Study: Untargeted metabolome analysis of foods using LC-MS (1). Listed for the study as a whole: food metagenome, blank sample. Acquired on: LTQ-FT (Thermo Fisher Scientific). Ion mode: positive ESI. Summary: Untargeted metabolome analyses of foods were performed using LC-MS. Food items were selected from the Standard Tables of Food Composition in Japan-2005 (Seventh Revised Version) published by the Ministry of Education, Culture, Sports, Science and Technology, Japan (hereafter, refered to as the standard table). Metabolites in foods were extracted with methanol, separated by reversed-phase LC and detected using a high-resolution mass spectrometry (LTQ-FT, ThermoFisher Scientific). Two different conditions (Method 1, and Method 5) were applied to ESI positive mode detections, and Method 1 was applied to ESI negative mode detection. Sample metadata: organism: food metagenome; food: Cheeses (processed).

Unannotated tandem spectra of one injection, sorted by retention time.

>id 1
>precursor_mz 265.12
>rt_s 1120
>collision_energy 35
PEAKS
166.0389	999
201.1599	487
229.9493	97
246.9881	90
183.0213	22

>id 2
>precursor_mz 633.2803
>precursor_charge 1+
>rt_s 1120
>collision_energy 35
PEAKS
597.3015	999
615.3058	778
496.2978	293
598.3448	112
514.2814	57
580.4330	53
616.2220	43
479.1627	36
469.0258	35
368.2320	35
487.3596	35
257.2634	31
376.1173	30
248.2137	26
589.2311	26
358.2715	24
423.2801	20

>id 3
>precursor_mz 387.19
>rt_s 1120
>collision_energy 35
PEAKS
147.0547	999
370.2803	508
369.2864	400
130.0697	320
129.0567	196
258.1969	169
240.1684	134
351.2568	108
324.2678	73
325.2734	66
352.0829	63
341.0224	59
241.1413	59
342.3663	53
323.1978	52
286.1847	50
306.1889	42
309.8500	32
365.6813	32
213.0847	32
222.0867	30
223.0087	29
195.0687	28
319.8720	26
250.1330	25
354.7388	22
308.3242	20

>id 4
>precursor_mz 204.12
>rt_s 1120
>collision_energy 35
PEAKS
145.0258	999
84.9263	612
59.9233	73
186.0014	37

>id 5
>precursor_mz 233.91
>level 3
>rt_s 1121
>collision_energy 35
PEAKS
205.8202	999
177.7933	24

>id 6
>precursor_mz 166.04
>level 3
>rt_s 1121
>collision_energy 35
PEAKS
149.0264	999
74.9983	891
73.9904	435
147.9432	301
131.0032	190
120.0262	161
55.9851	102
124.1061	41
101.9110	27

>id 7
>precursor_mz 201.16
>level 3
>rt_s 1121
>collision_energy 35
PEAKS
129.9587	999
72.0402	91
143.1326	21

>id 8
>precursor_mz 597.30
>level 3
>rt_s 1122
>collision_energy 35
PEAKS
580.3683	999
341.3374	124
368.2362	113
229.9849	55
563.4287	51
323.2916	49
324.1948	48
358.2460	44
579.3171	38
202.9500	36
213.0775	27

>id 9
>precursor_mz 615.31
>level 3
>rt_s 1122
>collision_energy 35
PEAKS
597.3961	999
496.2952	69
598.3794	47
469.2537	46
580.1725	45
441.2200	45
450.6430	26
550.5842	26
368.1341	22

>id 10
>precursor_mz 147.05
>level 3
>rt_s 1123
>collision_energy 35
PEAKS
130.0222	999
128.9662	95

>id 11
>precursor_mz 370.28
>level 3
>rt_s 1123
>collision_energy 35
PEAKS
352.2428	999
342.2925	731
324.3484	603
240.9887	369
259.4512	294
306.2218	260
242.9119	219
222.5206	197
130.1009	180
180.4864	176
196.0258	161
239.2556	153
261.2891	151
361.1346	146
278.2927	117
224.1597	104
290.5460	94
195.3221	91
334.4815	82
258.1435	68
354.8914	63
298.5075	59
325.5124	54
242.1351	50

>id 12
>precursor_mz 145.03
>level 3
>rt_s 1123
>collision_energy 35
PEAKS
84.8584	999

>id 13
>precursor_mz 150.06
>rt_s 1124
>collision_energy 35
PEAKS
132.9055	999
103.9095	289

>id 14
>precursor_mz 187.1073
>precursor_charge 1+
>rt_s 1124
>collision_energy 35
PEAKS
115.9478	999

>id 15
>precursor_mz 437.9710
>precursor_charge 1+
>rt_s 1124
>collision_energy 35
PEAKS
394.0704	999
420.1250	34
419.0849	28

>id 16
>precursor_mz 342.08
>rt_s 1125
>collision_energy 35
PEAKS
333.3273	999
324.0692	69
277.9777	29
150.0292	25
310.2881	21

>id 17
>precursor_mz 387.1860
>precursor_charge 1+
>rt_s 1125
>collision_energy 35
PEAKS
378.4597	999
147.0956	692
370.1541	664
369.2742	472
379.3509	380
240.1287	326
130.0870	312
129.1366	203
241.1484	106
222.1490	103
324.0562	98
325.3618	77
351.3615	68
342.2681	67
258.2247	65
372.7108	61
337.9668	60
195.0309	37
276.3439	35
368.0587	34
309.1353	33
222.9693	33
352.9662	33
213.2390	33
364.8140	33
286.2589	31
352.3289	25
307.1962	21

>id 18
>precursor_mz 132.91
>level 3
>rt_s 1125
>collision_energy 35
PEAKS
104.9004	999
86.9289	958
84.9190	334
60.9045	170
74.9229	118
114.8332	77
88.8890	46
56.8454	26

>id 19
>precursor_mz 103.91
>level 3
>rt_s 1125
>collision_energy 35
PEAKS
55.9158	999

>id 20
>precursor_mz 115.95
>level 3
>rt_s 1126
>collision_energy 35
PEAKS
69.9295	999

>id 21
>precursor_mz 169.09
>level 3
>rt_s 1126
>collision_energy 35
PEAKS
123.8301	999
141.0265	764
122.1236	678

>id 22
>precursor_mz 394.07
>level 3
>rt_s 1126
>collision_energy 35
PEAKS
347.9665	999
303.9280	525
329.8665	462
201.8824	460
332.0436	176
285.7761	125
375.9945	78
219.7724	61
231.9019	50
259.7519	48
241.7364	45
314.0147	37
214.0621	21
358.0565	20

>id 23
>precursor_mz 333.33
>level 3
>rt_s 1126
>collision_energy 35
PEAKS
324.4949	999
302.5145	577
156.1092	492
225.5067	453
110.0153	424
213.2716	291
269.4658	248
241.1585	165
266.3361	92
95.7366	64

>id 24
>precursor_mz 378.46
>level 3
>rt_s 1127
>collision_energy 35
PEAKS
369.9296	999
312.2967	309
347.0445	263
304.5454	260
356.0544	171
310.5530	118
364.9131	115
228.9171	99
244.1271	80
368.6194	67
241.3587	61
354.3604	45
211.1366	30
182.9223	21

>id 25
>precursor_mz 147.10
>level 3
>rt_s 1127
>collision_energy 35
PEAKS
130.1159	999
129.3922	103
53.2773	92

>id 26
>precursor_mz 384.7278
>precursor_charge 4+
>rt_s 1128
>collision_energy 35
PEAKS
431.9080	999
469.9424	592
507.2826	563
348.3852	423
464.3538	378
373.6353	375
341.4568	77
376.2927	68
509.5515	41
352.6944	40
569.3781	40
349.2415	36
227.1039	36
647.3477	35
422.6503	34
425.8903	28
369.2233	25
371.0241	22
501.4806	22

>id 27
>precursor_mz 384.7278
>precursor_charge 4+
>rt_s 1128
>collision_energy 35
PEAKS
431.9017	999
507.2256	496
470.0093	472
348.4602	463
464.3525	422
373.6458	291
341.4536	108
507.8488	72
352.7963	38
376.2207	35
647.3388	34
422.8999	30
227.1752	28
426.0251	27
500.8829	27
509.3552	27
374.8436	25
244.1776	24
519.4597	21
569.5383	21

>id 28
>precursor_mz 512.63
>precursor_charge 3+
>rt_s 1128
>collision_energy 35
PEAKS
647.2398	999
464.2164	126
244.1297	101
638.3074	97
501.3893	65
648.0716	59
774.5069	45
365.3336	32
497.8570	24
633.2126	23
639.0739	20

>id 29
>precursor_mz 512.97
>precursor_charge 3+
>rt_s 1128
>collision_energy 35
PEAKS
647.2338	999
464.3665	155
648.0558	126
244.1022	99
638.3188	92
501.2414	70
639.1147	51
774.4867	30
365.4336	29
497.7623	24
775.5990	20

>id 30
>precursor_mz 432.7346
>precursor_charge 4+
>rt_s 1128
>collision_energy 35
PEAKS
426.2009	999
388.1489	882
422.7215	382
519.4755	254
379.4340	242
520.4042	215
416.9489	174
365.4629	160
420.2188	159
618.1904	147
456.8052	117
394.7251	116
395.5277	93
382.2804	87
447.6781	72
583.5253	71
414.3346	70
775.5261	69
375.4492	68
333.2443	59
501.3745	58
417.7280	57
498.2701	57
260.4405	55
565.4431	55
251.6663	53
774.5638	53
388.8320	52

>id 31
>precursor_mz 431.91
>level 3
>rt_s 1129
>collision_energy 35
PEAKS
388.0360	999
379.1850	953
416.7274	910
422.5656	906
425.8994	728
420.0302	387
251.3098	345
394.7010	324
379.9167	274
365.4778	258
382.4910	153
309.3146	141
370.2294	118
383.1253	78
299.2718	65
374.1333	64
260.2840	60
412.2108	37
183.0026	35
406.3806	34
417.5176	30
407.1208	28
376.0276	27
323.7086	24

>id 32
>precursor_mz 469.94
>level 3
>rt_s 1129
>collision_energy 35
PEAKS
432.0236	999
436.6524	98
430.0328	96
444.8105	83
445.5724	72
422.4496	67
365.4056	46
460.1821	40
245.7845	32
408.0066	23
254.4793	22
251.2827	20

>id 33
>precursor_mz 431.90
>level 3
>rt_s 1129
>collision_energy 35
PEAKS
388.0179	999
416.8105	575
425.8279	498
251.3110	442
420.1513	406
422.6099	322
379.2155	317
365.3768	145
394.7479	129
382.4130	116
389.0021	96
380.0694	89
420.8882	68
417.4520	67
374.9547	63
351.4371	58
182.9830	48
370.0151	48
231.0870	45
423.2512	43
254.3156	41
306.2985	36
395.5162	35
412.0428	32
406.1462	30
374.1682	30
316.7873	26

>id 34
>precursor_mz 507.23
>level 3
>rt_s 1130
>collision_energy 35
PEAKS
498.1247	999
492.1201	944
463.9353	770
495.7426	726
450.6862	476
469.8311	219
481.4901	202
420.9378	200
365.5419	188
477.9168	172
382.4443	160
431.6000	158
432.5338	153
496.4951	153
435.7567	143
444.9889	115
457.6352	112
408.1505	88
487.6285	86
306.2539	82
438.3510	80
436.8196	80
227.1729	78
484.4887	65
231.1962	61
388.9615	59
486.7052	54
475.2496	45

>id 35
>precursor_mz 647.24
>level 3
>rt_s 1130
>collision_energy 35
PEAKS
638.2964	999
639.0778	210
519.3945	170
583.2187	159
629.4448	153
633.3137	84
564.4810	79
624.7211	75
569.2971	64
630.0751	60
617.1765	58
562.2841	52
382.3118	52
254.2210	49
547.4293	46
570.0243	43
364.3476	43
590.4074	41
520.3483	35
501.5065	30
621.2222	27
565.3377	25
484.4034	23
230.9823	20
529.3966	20
578.5279	20

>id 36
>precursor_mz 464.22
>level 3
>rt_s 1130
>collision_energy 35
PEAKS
454.8958	999
458.3376	404
436.4187	307
426.8647	201
428.1967	195
407.3385	192
422.4817	133
401.7733	126
365.4408	117
383.2237	111
443.3836	110
351.3520	100
408.0503	87
366.1942	78
456.0164	58
451.7652	54
382.1822	53
414.5163	51
450.1602	50
254.2509	44
345.3475	36
359.7047	31
176.6502	30
210.9921	28
380.5952	28
251.4396	25
186.1005	21

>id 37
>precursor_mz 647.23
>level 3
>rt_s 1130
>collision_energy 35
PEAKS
638.3222	999
639.2073	369
583.1064	267
630.0627	226
564.4541	160
519.4130	155
629.3498	147
633.0309	139
569.6428	123
520.5182	87
630.7105	86
570.5847	74
501.3227	70
624.5128	69
364.3151	69
578.6087	58
542.2381	58
574.3102	52
547.3217	50
562.0598	47
565.5068	38
365.3245	38
254.1981	37
618.2714	36
382.3280	34
590.6044	29
604.0070	28
634.0445	24

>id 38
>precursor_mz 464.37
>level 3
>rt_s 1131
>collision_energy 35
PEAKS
454.8585	999
436.5859	516
427.0470	215
402.4195	195
458.6341	182
415.7227	103
422.5650	94
449.7105	93
351.5091	90
309.3206	85
455.6461	73
421.0932	66
372.4254	61
365.4438	48
251.6797	48
345.5034	46
392.1820	36
254.1409	29
208.8216	21

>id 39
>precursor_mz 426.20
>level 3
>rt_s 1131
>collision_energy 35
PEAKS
417.0053	999
379.5047	369
389.1079	107
374.8206	103
411.2654	86
405.5850	78
414.3167	76
382.1387	69
332.4958	62
393.8651	56
281.2216	55
211.0006	47
296.9712	46
402.1027	44
251.1360	43
337.8622	38
417.7568	36
421.5562	35
364.5294	27
183.7903	27
365.6357	25
168.1946	25
370.2786	23
380.6648	21

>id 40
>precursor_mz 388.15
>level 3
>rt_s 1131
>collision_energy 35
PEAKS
379.2132	999
379.9101	771
332.4485	390
183.2270	284
374.1417	247
365.8163	233
211.0048	180
315.5833	111
331.6806	109
323.7756	82
322.8069	57
143.2573	52
230.4880	44
366.5984	42
344.2872	38
340.3192	36
268.3880	22

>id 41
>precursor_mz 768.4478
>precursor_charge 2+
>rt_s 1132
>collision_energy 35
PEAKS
647.1709	999
759.8111	662
1292.8359	323
638.4091	236
857.6382	203
1154.6780	187
750.9214	174
751.6805	167
1293.9042	133
695.7673	133
1155.7627	103
679.3719	100
1017.6816	95
1282.7262	93
364.3448	82
994.7009	80
519.4937	77
729.6064	77
1283.8698	75
760.6761	63
1018.8293	63
858.6801	59
244.2527	59
686.7906	55
639.1984	41
807.5707	40
562.0569	39
254.1894	37

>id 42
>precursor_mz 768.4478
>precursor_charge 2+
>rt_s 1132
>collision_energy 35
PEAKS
647.2321	999
759.8295	862
1292.8461	287
760.7653	197
638.4498	176
857.6848	173
751.8102	169
1293.8381	152
1154.6997	142
1155.7618	119
679.4854	118
364.3229	107
1282.8392	106
1017.6371	104
519.3925	101
750.9103	92
858.6382	90
994.7363	80
244.2442	78
729.6263	77
695.6033	76
1283.8949	73
648.1927	71
696.3299	64
1018.6531	64
639.1904	64
1294.7782	60
807.5616	54

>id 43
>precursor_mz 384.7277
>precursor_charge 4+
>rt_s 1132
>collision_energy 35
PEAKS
431.8709	999
507.3416	562
469.9568	470
464.1927	425
348.4176	371
373.5836	353
341.5114	79
352.7043	60
369.1546	48
456.4213	40
227.1368	36
647.2107	35
500.8239	34
244.1499	32
426.3354	27
509.3958	26
336.9969	24
376.2948	20

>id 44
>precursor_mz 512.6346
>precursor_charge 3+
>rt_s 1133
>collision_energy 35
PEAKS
647.2175	999
464.2106	117
244.1234	100
638.3737	80
774.5646	40
365.4629	36
501.6920	33
648.1031	32
562.1850	25
500.9833	25
639.0948	25
489.1757	24
519.4150	23
729.5865	23
695.8055	22

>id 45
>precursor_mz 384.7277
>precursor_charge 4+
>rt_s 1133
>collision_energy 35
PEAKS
431.9159	999
507.3196	590
469.9918	555
348.4947	425
464.2334	387
373.6933	386
341.4951	131
456.4983	53
376.3761	46
509.6269	37
647.2130	37
519.5748	36
501.1238	34
227.1385	33
364.4328	27
369.3338	27
337.1886	26
422.9197	25
251.2418	24
577.9759	22

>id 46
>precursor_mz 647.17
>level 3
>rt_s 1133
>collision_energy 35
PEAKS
638.2617	999
519.5558	133
570.1209	118
624.2507	115
562.0876	103
629.5905	98
633.3240	89
583.3926	65
564.4996	51
489.1351	48
604.4355	47
542.1501	46
639.1550	44
617.9202	42
547.7613	40
501.6785	40
364.4489	35
548.5387	31
533.5756	31
574.4731	23
630.7921	23
569.2670	22
436.2831	22
254.2568	22
497.9689	20

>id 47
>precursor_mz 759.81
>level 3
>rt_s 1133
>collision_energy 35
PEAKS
638.5698	999
364.4214	943
750.6590	634
751.7299	624
637.8822	479
742.7081	438
741.8718	435
711.6290	377
711.0220	294
745.8515	277
489.4440	271
679.4200	256
629.5002	249
347.3596	242
647.2800	206
630.2069	179
501.4728	151
561.4100	146
244.1434	136
725.6954	123
382.6770	111
746.7342	106
564.6144	104
644.4359	103
365.3972	101
330.2421	101
712.6254	101
657.2758	95

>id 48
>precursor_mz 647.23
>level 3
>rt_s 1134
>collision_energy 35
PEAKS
638.3746	999
639.2357	224
629.4662	149
630.2849	148
519.2723	137
617.6906	114
564.4756	89
583.2064	73
364.3952	63
565.5866	60
501.5393	54
520.5800	50
603.5630	48
365.3039	45
574.4251	44
608.6769	40
568.0471	37
592.5720	37
556.7786	30
561.7656	30
583.9547	29
547.2626	28
633.4190	26
590.6111	23
591.4013	22
640.3470	22
468.7405	21

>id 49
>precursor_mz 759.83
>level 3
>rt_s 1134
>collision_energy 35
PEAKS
750.9605	999
364.3653	786
638.4216	735
679.4366	419
751.9736	366
647.5069	310
711.9343	277
743.2198	225
737.0679	219
746.2635	168
347.5327	161
680.4904	153
564.5659	133
581.6188	122
682.0826	121
490.0552	108
716.8740	97
742.2438	97
502.5506	85
543.3527	84
553.5923	83
525.4326	81
686.9140	72
243.7339	72
629.6746	70
644.5494	68
475.1307	68
365.3408	67

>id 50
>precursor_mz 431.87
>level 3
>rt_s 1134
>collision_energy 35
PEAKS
387.8262	999
416.8020	706
422.5078	561
388.5167	406
394.3596	404
425.9400	373
379.4321	368
420.2909	288
365.3547	246
412.0540	160
410.7255	123
332.5256	117
382.3649	112
395.1332	86
397.9367	79
374.9272	77
417.6198	72
251.3891	71
231.1002	71
369.4074	60
309.1158	52
254.2163	51
366.0005	44
299.9657	44
351.5308	43
370.2062	25
383.4260	22
253.2065	21

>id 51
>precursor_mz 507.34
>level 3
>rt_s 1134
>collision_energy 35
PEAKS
497.8653	999
495.4224	343
501.1403	307
492.3167	288
426.0978	187
455.0810	178
407.9786	175
487.6858	166
450.5440	150
478.3930	126
444.5713	125
469.3571	106
251.4526	92
394.0663	86
382.2529	82
415.8369	79
489.7218	76
481.2801	76
432.2034	73
459.5340	66
315.5364	60
388.2649	56
253.9160	52
356.3243	49
365.3396	47
227.1467	45
199.1532	38
398.7903	36
